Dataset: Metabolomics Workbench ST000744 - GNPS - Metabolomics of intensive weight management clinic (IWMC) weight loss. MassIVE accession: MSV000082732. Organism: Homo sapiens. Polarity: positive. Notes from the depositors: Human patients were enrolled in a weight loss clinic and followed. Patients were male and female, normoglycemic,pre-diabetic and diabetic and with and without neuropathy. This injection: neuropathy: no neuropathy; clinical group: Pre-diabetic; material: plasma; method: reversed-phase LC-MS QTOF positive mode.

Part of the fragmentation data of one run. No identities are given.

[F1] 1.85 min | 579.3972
mz <- c(59.0628, 301.1400, 355.2163, 561.4896, 579.3998)
intensity <- c(2, 65, 5, 3, 100)

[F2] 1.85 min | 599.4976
mz <- c(59.0627, 319.1939, 470.2122, 599.4966)
intensity <- c(11, 64, 2, 100)

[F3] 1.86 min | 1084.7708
mz <- c(485.2708, 517.3660, 518.3211, 544.3337, 1084.7823)
intensity <- c(4, 2, 2, 100, 56)

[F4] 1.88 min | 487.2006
mz <- c(93.0730, 119.0879, 189.1531, 219.0538, 245.1521, 246.2262, 263.1609, 281.2563, 282.2478, 283.0594, 321.2396, 353.1338, 353.1704, 406.3622, 406.3878, 416.3544, 428.2900, 434.3773, 452.3540, 452.3780, 469.3308, 469.3935, 469.4174, 470.2722, 470.3752, 470.3982, 485.6546, 487.1992)
intensity <- c(1, 1, 1, 11, 1, 1, 1, 2, 1, 1, 1, 6, 1, 1, 2, 2, 2, 1, 1, 1, 1, 1, 1, 1, 1, 4, 1, 100)

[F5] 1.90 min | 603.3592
mz <- c(301.1407, 323.1928, 325.2109, 543.3829, 568.4791)
intensity <- c(18, 5, 100, 4, 2)

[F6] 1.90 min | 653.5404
mz <- c(59.0642, 319.1901, 351.0971, 371.2108, 373.2040, 375.2833, 375.3134, 510.2724, 510.3474, 511.3602, 522.3492, 532.3446, 549.3301, 571.3481, 571.4780, 593.2642, 593.3443, 593.4550, 635.4199, 635.4608, 637.3088, 651.4014, 651.4968, 653.5402)
intensity <- c(7, 1, 1, 1, 1, 1, 1, 1, 1, 1, 1, 2, 1, 1, 1, 2, 1, 1, 2, 1, 1, 2, 1, 100)

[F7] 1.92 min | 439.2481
mz <- c(133.0646, 135.0797, 207.1027, 263.1260, 319.1963, 320.1829, 320.1992, 379.2196, 439.2480)
intensity <- c(3, 4, 3, 4, 100, 2, 4, 15, 41)

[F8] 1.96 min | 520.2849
mz <- c(104.1064, 171.1152, 184.0750, 227.0428, 283.1114, 313.1206, 369.1880, 447.1941, 461.2469, 502.3034, 502.3909, 502.4193, 503.2535, 503.3148)
intensity <- c(2, 3, 6, 2, 2, 20, 4, 39, 7, 2, 3, 3, 100, 3)

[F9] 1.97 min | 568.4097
mz <- c(184.0715, 492.3419, 510.3536, 568.4059)
intensity <- c(12, 7, 100, 15)

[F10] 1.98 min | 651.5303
mz <- c(59.0628, 163.1083, 184.0709, 219.1722, 377.0988, 433.1376, 437.1948, 531.3192, 539.1855, 569.2317, 591.2670, 591.3030, 592.3228, 595.2482, 595.2692, 633.4754, 634.3745, 634.4829, 651.5266)
intensity <- c(6, 1, 2, 2, 1, 2, 1, 1, 1, 1, 1, 1, 1, 7, 5, 1, 1, 1, 100)

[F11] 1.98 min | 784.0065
mz <- c(104.1040, 149.0288, 184.0655, 205.0739, 279.1081, 279.1541, 321.0377, 327.2967, 335.1801, 377.0883, 433.1527, 489.2147, 492.3336, 506.2453, 510.3540, 524.3734, 529.3322, 532.3315, 548.3102, 767.2763, 783.9998)
intensity <- c(5, 1, 1, 2, 2, 6, 2, 1, 3, 17, 31, 32, 2, 19, 6, 1, 5, 6, 2, 1, 100)

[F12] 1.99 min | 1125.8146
mz <- c(473.2616, 532.3318, 533.3384, 548.3047, 1125.8063)
intensity <- c(3, 60, 38, 2, 100)

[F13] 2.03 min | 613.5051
mz <- c(104.1076, 125.1073, 279.2332, 280.2342, 301.1411, 335.1223, 376.3613, 392.3621, 406.3601, 436.3509, 531.4069, 553.2587, 559.4776, 560.4777, 577.4907, 578.4874, 595.4360, 596.4973, 613.5085)
intensity <- c(4, 5, 3, 3, 3, 7, 4, 5, 2, 6, 2, 16, 3, 28, 3, 100, 2, 51, 17)

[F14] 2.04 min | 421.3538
mz <- c(59.0601, 89.0643, 133.0827, 143.1508, 239.1484, 320.1939, 338.1763, 361.1667, 361.1841, 361.2700, 403.3168, 403.3380, 403.3579, 421.3513)
intensity <- c(2, 26, 28, 10, 100, 7, 15, 5, 10, 20, 11, 5, 16, 65)

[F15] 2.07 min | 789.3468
mz <- c(301.1399, 455.1337, 511.1976, 789.3497)
intensity <- c(30, 17, 100, 94)

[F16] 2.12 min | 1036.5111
mz <- c(119.0851, 307.1176, 397.2009, 411.1821, 531.2751, 547.2721, 548.3010, 1036.5127)
intensity <- c(3, 2, 6, 3, 100, 2, 56, 56)

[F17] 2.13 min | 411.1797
mz <- c(79.0590, 89.0577, 127.0361, 131.0838, 133.0651, 133.0889, 135.0813, 221.1345, 261.1288, 277.1080, 296.1828, 304.6987, 310.1804, 351.1880, 351.2199, 351.2371, 393.2521, 393.3267, 393.3498, 411.1794)
intensity <- c(1, 4, 3, 2, 58, 7, 5, 4, 2, 8, 17, 15, 24, 4, 1, 3, 3, 11, 14, 100)

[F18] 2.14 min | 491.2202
mz <- c(147.0191, 148.0250, 175.0238, 176.0223, 211.1302, 239.1566, 239.1693, 275.1933, 279.1262, 303.2286, 321.0180, 321.0366, 322.0302, 323.0326, 335.1718, 377.0914, 378.0916, 379.0976, 431.3661, 433.1358, 433.1656, 434.1549, 435.1587, 456.3378, 473.3478, 491.2207)
intensity <- c(10, 6, 3, 2, 17, 2, 7, 2, 5, 4, 3, 10, 16, 31, 2, 12, 49, 79, 2, 2, 8, 6, 42, 3, 7, 100)

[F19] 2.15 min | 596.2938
mz <- c(88.1130, 139.1091, 185.1189, 279.2336, 280.2323, 317.1177, 317.1931, 318.1144, 376.3589, 390.3884, 391.3567, 392.3647, 393.3693, 405.3658, 406.3672, 435.3459, 436.3542, 464.3817, 524.4617, 525.4520, 536.1785, 536.3315, 537.3217, 542.4507, 542.4824, 543.4590, 543.4967, 560.4728, 560.4927, 561.4568, 561.4843, 578.4840, 579.4238, 579.4742, 579.4965, 596.2914)
intensity <- c(15, 2, 3, 4, 3, 11, 2, 9, 3, 3, 3, 6, 3, 6, 11, 5, 9, 6, 2, 4, 6, 2, 3, 3, 3, 17, 6, 27, 7, 6, 16, 100, 4, 6, 17, 49)

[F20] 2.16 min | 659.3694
mz <- c(87.0552, 128.1166, 129.1008, 170.1292, 171.1461, 178.1155, 301.1356, 310.2824, 339.2469, 459.2816, 460.2819, 476.3364, 553.2518, 599.2361, 599.2801, 599.2932, 599.3417, 599.4031, 599.4271, 599.4489, 600.3495, 601.3799, 621.4402, 639.4338, 642.3298, 659.3715)
intensity <- c(8, 3, 50, 2, 2, 1, 2, 2, 4, 4, 4, 1, 1, 2, 3, 1, 5, 1, 5, 1, 1, 4, 1, 1, 1, 100)

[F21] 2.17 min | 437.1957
mz <- c(261.0459, 295.1943, 313.2000, 336.2241, 354.2455, 355.2186, 355.2510, 377.1254, 377.1982, 377.2551, 395.2168, 396.2397, 396.2591, 396.2794, 401.3363, 401.3493, 419.3489, 437.1925)
intensity <- c(4, 46, 3, 6, 1, 6, 1, 11, 54, 1, 2, 2, 3, 2, 2, 1, 2, 100)

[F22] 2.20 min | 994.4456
mz <- c(377.0882, 433.1417, 433.1595, 463.3282, 487.2738, 489.2189, 506.2523, 546.3472, 546.3702, 546.3986, 547.3681, 553.2766, 554.2565, 934.4785, 934.6144, 977.4230, 994.4506)
intensity <- c(17, 19, 11, 3, 13, 100, 38, 100, 30, 10, 3, 7, 44, 14, 9, 28, 86)

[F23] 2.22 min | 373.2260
mz <- c(59.0594, 172.9899, 246.2315, 271.9438, 295.1946, 338.3085, 355.2143, 355.2536, 355.3246, 356.1187, 356.2796)
intensity <- c(4, 6, 3, 3, 100, 11, 20, 10, 3, 12, 9)

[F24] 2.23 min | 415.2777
mz <- c(119.0860, 295.1943, 296.2008, 313.2038, 355.2171, 415.2787)
intensity <- c(7, 100, 2, 4, 24, 48)

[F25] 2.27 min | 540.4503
mz <- c(89.0600, 133.0857, 177.1111, 239.1496, 283.1709, 327.2003, 469.4024, 487.4086, 505.4236, 523.4279, 540.4465)
intensity <- c(4, 7, 6, 2, 1, 37, 3, 3, 8, 16, 100)

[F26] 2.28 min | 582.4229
mz <- c(184.0730, 506.3574, 524.3701, 582.4214)
intensity <- c(11, 6, 100, 21)

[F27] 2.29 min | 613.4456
mz <- c(279.2299, 280.2360, 297.2412, 335.1240, 361.2289, 391.3552, 392.3559, 404.3555, 406.3746, 422.3647, 435.3438, 436.3455, 524.4489, 542.4635, 560.4707, 578.4835, 596.4918)
intensity <- c(6, 4, 3, 3, 2, 5, 10, 2, 6, 3, 2, 9, 4, 5, 56, 100, 74)

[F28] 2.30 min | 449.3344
mz <- c(59.0614, 133.0999, 187.1467, 263.1953, 279.2249, 297.2594, 349.2528, 403.3366, 403.3607, 413.3448, 431.3571)
intensity <- c(51, 7, 8, 13, 13, 13, 11, 25, 55, 100, 89)

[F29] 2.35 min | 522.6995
mz <- c(59.0625, 104.1061, 124.9958, 184.0744, 392.3845, 468.3819, 468.4079, 469.4064, 486.3997, 487.4023, 487.4279, 504.3266, 504.3415, 504.3541, 504.3995, 504.4228, 504.4412, 505.3118, 505.4231)
intensity <- c(15, 23, 11, 100, 8, 3, 12, 20, 33, 12, 9, 15, 12, 3, 38, 23, 9, 6, 71)

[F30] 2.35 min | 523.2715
mz <- c(59.0631, 121.1062, 124.9983, 137.0960, 171.1186, 184.0739, 185.0684, 235.1419, 331.1275, 341.3143, 345.3037, 347.2968, 389.3471, 403.2057, 403.2242, 419.3265, 463.2226, 469.3798, 469.4043, 487.4137, 487.4401, 505.3514, 505.4255, 506.3514, 506.4410, 523.2715)
intensity <- c(8, 1, 1, 1, 1, 4, 1, 1, 1, 1, 1, 2, 3, 4, 3, 1, 2, 1, 2, 6, 1, 5, 18, 1, 2, 100)

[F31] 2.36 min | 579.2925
mz <- c(301.1411, 403.3574, 524.3708, 561.4891, 579.2917)
intensity <- c(100, 2, 6, 9, 24)

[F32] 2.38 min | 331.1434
mz <- c(91.0533, 92.0579, 98.9846, 119.0850, 129.0751, 131.0833, 149.0203, 150.0271, 167.1052, 178.0763, 193.1017, 202.0797, 205.0857, 205.1000, 206.0919, 207.1147, 208.1298, 219.1253, 220.1259, 221.0913, 223.1480, 225.0680, 234.1387, 235.1489, 236.1179, 236.1556, 237.1650, 251.1444, 252.9988, 281.1082, 282.2400, 313.1438, 313.2835, 314.1436, 314.2801, 331.1475)
intensity <- c(5, 3, 6, 3, 3, 3, 3, 4, 4, 3, 3, 2, 2, 14, 5, 4, 4, 6, 95, 6, 6, 6, 7, 100, 11, 2, 7, 8, 3, 4, 4, 10, 3, 10, 4, 95)

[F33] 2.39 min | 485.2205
mz <- c(57.0756, 59.0611, 71.0629, 104.9913, 133.0418, 143.0945, 149.0390, 159.0758, 207.1248, 213.1615, 215.1439, 223.0514, 241.0637, 271.2072, 279.1053, 279.1223, 297.1268, 305.2328, 321.2199, 327.2344, 335.1758, 335.1924, 344.3232, 360.2783, 361.1026, 365.2531, 365.2857, 373.0980, 427.3734, 429.1575, 450.3498, 450.3853, 467.3864, 468.3618, 483.6794, 485.2253)
intensity <- c(1, 1, 1, 1, 1, 1, 2, 1, 1, 1, 3, 11, 1, 7, 3, 3, 4, 13, 4, 3, 1, 1, 2, 2, 1, 9, 7, 2, 2, 32, 2, 3, 2, 2, 3, 100)

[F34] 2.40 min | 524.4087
mz <- c(60.0830, 86.0974, 104.1073, 124.9995, 166.0623, 184.0724, 258.1104, 341.3048, 447.2855, 506.3599, 522.7029)
intensity <- c(2, 6, 27, 10, 4, 87, 7, 15, 7, 100, 9)

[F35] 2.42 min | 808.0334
mz <- c(487.2766, 488.2818, 546.3492, 547.3568, 808.0318)
intensity <- c(17, 3, 100, 10, 21)

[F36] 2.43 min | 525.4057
mz <- c(86.0977, 104.1078, 105.1108, 125.0003, 166.0628, 184.0734, 185.0764, 258.1109, 342.3082, 448.2904, 507.3643, 523.7014)
intensity <- c(4, 24, 7, 7, 2, 100, 32, 3, 8, 3, 74, 6)

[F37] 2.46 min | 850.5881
mz <- c(465.2343, 487.2811, 546.3514, 568.3295, 850.5876)
intensity <- c(12, 9, 48, 5, 100)

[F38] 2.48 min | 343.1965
mz <- c(105.0330, 109.1026, 163.0759, 200.0912, 240.2310, 301.1369, 301.1594, 302.1429, 325.2094, 326.2593, 326.3118)
intensity <- c(2, 2, 7, 3, 2, 8, 3, 100, 11, 3, 14)

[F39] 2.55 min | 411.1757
mz <- c(59.0616, 89.0591, 91.0636, 111.0462, 133.0669, 175.0084, 196.1249, 197.1173, 197.1283, 198.1347, 243.1073, 309.2041, 309.2202, 310.2072, 310.2271, 310.2917, 351.2472, 375.3551, 393.3481, 394.3593, 411.1814)
intensity <- c(2, 6, 9, 10, 100, 4, 47, 17, 7, 30, 10, 14, 27, 44, 16, 11, 17, 24, 31, 37, 92)

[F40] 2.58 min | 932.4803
mz <- c(581.2402, 637.3051, 654.3323, 932.4833)
intensity <- c(11, 100, 56, 17)
